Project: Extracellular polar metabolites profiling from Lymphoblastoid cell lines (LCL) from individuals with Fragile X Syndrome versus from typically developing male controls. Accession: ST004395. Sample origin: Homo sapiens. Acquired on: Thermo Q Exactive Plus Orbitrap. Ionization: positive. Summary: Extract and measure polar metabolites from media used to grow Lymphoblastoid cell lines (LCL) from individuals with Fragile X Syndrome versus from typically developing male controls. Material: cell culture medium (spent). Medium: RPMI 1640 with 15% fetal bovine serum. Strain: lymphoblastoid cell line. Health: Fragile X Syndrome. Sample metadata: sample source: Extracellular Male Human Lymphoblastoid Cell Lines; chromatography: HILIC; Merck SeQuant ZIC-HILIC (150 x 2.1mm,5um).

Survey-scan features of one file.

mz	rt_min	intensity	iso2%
150.112	9.37	3.0e4	-
215.158	9.37	2.7e4	-
151.983	9.39	3.6e5	-
298.946	9.39	1.9e5	-
525.019	9.39	1.5e5	-
122.027	9.39	1.1e5	-
93.045	9.39	1.0e5	-
120.011	9.39	9.9e4	-
280.983	9.39	7.4e4	-
580.938	9.39	6.7e4	-
338.974	9.39	5.4e4	-
252.048	9.39	4.3e4	-
111.069	9.39	3.8e4	-
227.114	9.39	3.8e4	-
140.069	9.39	3.1e4	-
195.026	9.42	1.4e5	-
242.029	9.42	1.3e5	-
252.961	9.42	1.1e5	-
300.968	9.42	7.3e4	-
254.956	9.42	4.7e4	-
170.117	9.42	4.2e4	-
404.953	9.44	9.3e4	-
294.090	9.44	6.1e4	-
153.999	9.44	6.0e4	-
235.092	9.44	5.3e4	-
124.041	9.44	5.3e4	-
178.107	9.44	4.5e4	-
309.165	9.44	3.8e4	-
269.211	9.44	3.7e4	-
192.138	9.44	3.5e4	-
394.927	9.47	1.1e5	-
416.909	9.47	8.8e4	-
396.922	9.47	5.4e4	-
178.035	9.47	4.6e4	-
309.054	9.49	9.2e4	-
403.425	9.49	8.8e4	-
388.180	9.49	5.2e4	-
168.065	9.49	4.7e4	-
81.070	9.49	4.7e4	-
278.909	9.49	4.5e4	-
332.331	9.49	4.2e4	-
186.196	9.49	3.9e4	-
136.112	9.49	3.8e4	-
198.017	9.49	3.1e4	-
262.103	9.52	1.1e5	-
136.087	9.52	7.7e4	-
88.079	9.52	4.4e4	-
137.082	9.52	3.9e4	-
159.157	9.52	3.7e4	-
163.112	9.52	3.7e4	-
276.119	9.52	3.1e4	-
259.092	9.54	1.0e5	-
122.060	9.54	3.5e4	-
163.098	9.54	3.5e4	-
126.074	9.54	3.5e4	-
300.983	9.54	2.8e4	-
709.513	9.56	5.0e4	-
187.108	9.56	4.2e4	-
502.316	9.56	3.6e4	-
134.045	9.59	1.0e5	-
357.933	9.59	8.1e4	-
601.850	9.59	6.4e4	-
334.933	9.59	6.2e4	-
148.087	9.59	4.4e4	-
178.086	9.59	3.7e4	-
108.056	9.59	3.7e4	-
218.984	9.59	3.7e4	-
109.101	9.59	3.5e4	-
133.086	9.59	3.4e4	-
506.975	9.59	3.3e4	-
416.860	9.61	3.5e5	-
74.098	9.61	2.5e5	-
336.894	9.61	1.3e5	-
237.954	9.61	1.2e5	-
74.100	9.61	9.6e4	-
293.907	9.61	6.6e4	-
136.062	9.61	6.5e4	-
483.899	9.61	6.2e4	-
238.071	9.61	5.7e4	-
255.097	9.61	5.7e4	-
202.107	9.61	4.7e4	-
309.127	9.61	4.2e4	-
388.341	9.61	4.2e4	-
140.071	9.61	3.9e4	-
98.984	9.64	1.0e5	-
414.883	9.64	9.0e4	-
256.081	9.64	4.5e4	-
88.040	9.64	4.3e4	-
309.973	9.64	4.2e4	-
318.202	9.64	3.9e4	-
236.149	9.64	3.0e4	-
430.861	9.64	2.9e4	-
460.824	9.66	2.6e5	-
276.155	9.66	6.2e4	-
498.808	9.66	5.4e4	-
212.085	9.66	5.1e4	-
293.098	9.66	4.7e4	-
578.774	9.66	4.7e4	-
335.073	9.66	4.3e4	-
112.040	9.66	3.9e4	-
